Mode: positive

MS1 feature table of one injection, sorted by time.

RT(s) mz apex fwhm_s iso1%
294 403.142 9.2e0 4 -
294 130.010 9.1e0 9 -
294 114.972 6.1e0 6 -
295 142.965 1.1e1 4 -
296 207.067 4.3e1 4 -
296 712.252 1.7e1 3 -
296 851.274 1.4e1 4 -
296 169.976 7.1e0 6 -
296 156.967 6.1e0 4 -
296 102.014 9.4e0 4 -
297 595.173 3.6e1 4 -
297 495.144 2.0e1 5 -
297 251.182 9.5e0 5 -
298 112.964 9.6e0 3 -
298 595.164 3.6e1 8 -
298 355.117 2.6e1 4 -
299 347.079 4.1e1 2 -
299 128.958 3.0e1 5 -
300 102.090 1.8e1 3 -
301 115.967 1.0e1 4 -
301 189.095 1.9e1 3 -
301 110.020 1.9e1 9 -
301 673.199 8.1e0 5 -
301 137.973 6.1e0 3 -
302 186.959 3.1e1 13 -
302 155.000 3.1e1 8 -
302 111.986 1.2e1 3 -
303 657.197 1.1e1 5 -
304 114.077 6.1e0 6 -
304 115.970 1.2e1 7 -
306 128.957 3.7e1 3 -
307 128.953 4.1e1 12 -
307 838.734 1.2e1 4 -
308 595.170 4.2e1 5 -
308 787.216 4.7e1 3 -
308 102.093 2.7e1 19 -
308 158.007 1.8e1 3 -
308 641.204 6.1e0 5 -
309 111.986 1.3e1 9 -
309 111.520 7.1e0 3 -
309 393.210 1.7e1 4 -
310 773.223 2.9e1 4 -
310 655.196 1.6e1 5 -
311 130.969 4.1e1 44 -
311 130.007 7.3e0 4 -
311 128.957 3.5e1 4 -
312 503.193 3.5e1 5 -
312 594.266 1.7e1 3 -
312 171.998 1.0e1 7 -
312 112.954 7.1e0 6 -
313 191.141 1.1e1 4 -
313 201.009 1.9e1 5 -
313 509.145 1.0e1 4 -
314 155.001 3.8e1 4 -
314 401.165 2.3e1 7 -
314 105.039 1.8e1 3 -
314 351.069 1.4e1 4 -
314 354.089 4.7e1 2 -
315 186.963 3.2e1 4 -
316 201.014 1.9e1 4 -
316 114.970 1.4e1 10 -
316 113.017 8.1e0 5 -
316 130.966 3.4e1 3 -
317 771.236 1.8e1 2 -
317 829.196 4.1e1 5 -
317 102.096 2.6e1 3 -
318 143.956 9.1e0 6 -
318 452.018 6.9e0 3 -
318 589.097 3.1e1 4 -
318 634.090 1.8e1 4 -
318 114.974 1.1e1 5 -
320 508.110 2.0e1 4 -
320 185.982 1.3e1 5 -
321 191.141 2.9e1 3 -
321 1044.196 1.0e1 4 -
321 137.099 1.1e1 3 -
322 195.139 2.0e1 3 -
322 267.068 1.6e1 3 -
322 783.380 1.0e1 4 -
323 128.954 4.1e1 20 -
323 186.961 2.3e1 6 -
323 112.019 1.7e1 5 -
324 102.091 2.2e1 6 -
324 520.231 3.8e1 6 -
325 155.001 3.0e1 4 -
326 241.889 7.1e0 3 -
326 111.018 4.2e1 6 -
326 186.955 2.4e1 5 -
326 100.511 1.7e1 15 -
327 185.987 2.3e1 4 -
327 102.096 2.3e1 6 -
327 143.041 6.1e0 5 -
329 111.987 1.1e1 5 -
329 744.224 4.5e1 3 -
329 401.172 8.1e0 4 -
330 339.078 7.7e0 5 -
331 771.208 2.4e1 5 -
331 186.960 2.2e1 3 -
331 143.960 7.5e0 4 -
331 759.218 4.1e1 3 -
331 331.084 3.8e1 3 -
331 285.177 7.1e0 5 -
332 491.132 1.9e1 4 -
332 516.156 3.2e1 4 -
332 790.173 1.8e1 4 -
332 757.250 9.0e0 3 -
333 102.032 8.1e0 5 -
333 592.213 9.4e0 3 -
334 155.003 3.7e1 14 -
334 433.245 2.5e1 4 -
334 801.233 4.3e1 3 -
334 100.507 1.4e1 5 -
334 666.222 1.0e1 3 -
335 102.012 9.1e0 3 -
336 100.013 7.0e0 5 -
337 112.017 2.0e1 10 -
337 159.968 1.3e1 15 -
338 128.953 3.6e1 4 -
338 468.235 1.0e1 4 -
339 102.090 1.9e1 6 -
339 186.955 2.1e1 4 -
339 114.078 9.1e0 3 -
340 201.014 2.3e1 4 -
340 405.127 1.2e1 4 -
341 567.178 3.3e1 4 -
341 186.963 3.0e1 14 -
341 185.988 1.6e1 5 -
341 241.881 6.1e0 4 -
343 112.970 9.1e0 5 -
343 579.136 4.0e1 3 -
343 158.004 1.6e1 5 -
344 771.219 3.3e1 4 -
344 112.964 1.1e1 4 -
345 110.020 2.2e1 46 -
345 182.995 2.1e1 4 -
345 115.966 1.9e1 16 -
345 139.966 9.5e0 5 -
345 494.134 6.1e0 4 -
346 115.970 1.1e1 6 -
346 213.152 3.7e1 3 -
346 100.014 6.1e0 7 -
347 130.966 4.1e1 3 -
347 117.940 7.1e0 5 -
348 145.931 1.0e1 6 -
349 128.955 4.0e1 11 -
351 1429.333 1.3e1 4 -
351 112.962 1.1e1 3 -
352 100.511 1.3e1 4 -
352 143.961 8.3e0 5 -
352 156.970 7.1e0 6 -
352 130.010 1.0e1 4 -
353 126.959 8.1e0 4 -
354 139.040 3.6e1 5 -
354 121.030 1.9e1 4 -
354 139.968 1.4e1 5 -
355 155.007 3.4e1 4 -
355 112.020 3.0e1 13 -
355 114.076 7.1e0 5 -
356 358.139 2.1e1 4 -
356 115.962 1.3e1 9 -
356 169.979 1.0e1 6 -
357 100.508 1.6e1 21 -
357 102.032 6.1e0 3 -
358 111.522 9.1e0 6 -
358 114.977 8.1e0 6 -
358 130.969 4.5e1 19 -
359 102.093 2.6e1 18 -
360 201.010 2.2e1 12 -
360 130.003 7.1e0 7 -
361 469.107 1.5e1 3 -
362 186.961 3.2e1 21 -
363 158.005 2.0e1 10 -
363 169.984 1.2e1 6 -
363 149.952 8.1e0 5 -
364 143.967 1.4e1 4 -
364 139.987 1.1e1 6 -
364 660.205 1.1e1 4 -
365 114.072 7.1e0 4 -
365 145.961 6.9e0 4 -
365 761.212 1.6e1 3 -
366 155.002 3.2e1 16 -
366 671.204 1.2e1 4 -
367 182.989 2.2e1 5 -
368 393.088 5.1e0 4 -
369 139.971 1.3e1 2 -
369 111.523 1.0e1 4 -
369 117.944 8.6e0 3 -
369 258.884 7.1e0 3 -
370 159.975 9.1e0 4 -
370 102.091 2.5e1 7 -
370 149.955 1.2e1 7 -
370 169.975 8.1e0 5 -
371 186.963 3.7e1 4 -
371 102.018 1.0e1 2 -
372 115.967 1.8e1 16 -
372 145.929 1.1e1 4 -
373 111.983 2.1e1 9 -
373 111.516 5.5e0 4 -
374 155.003 3.5e1 3 -
375 171.995 8.1e0 3 -
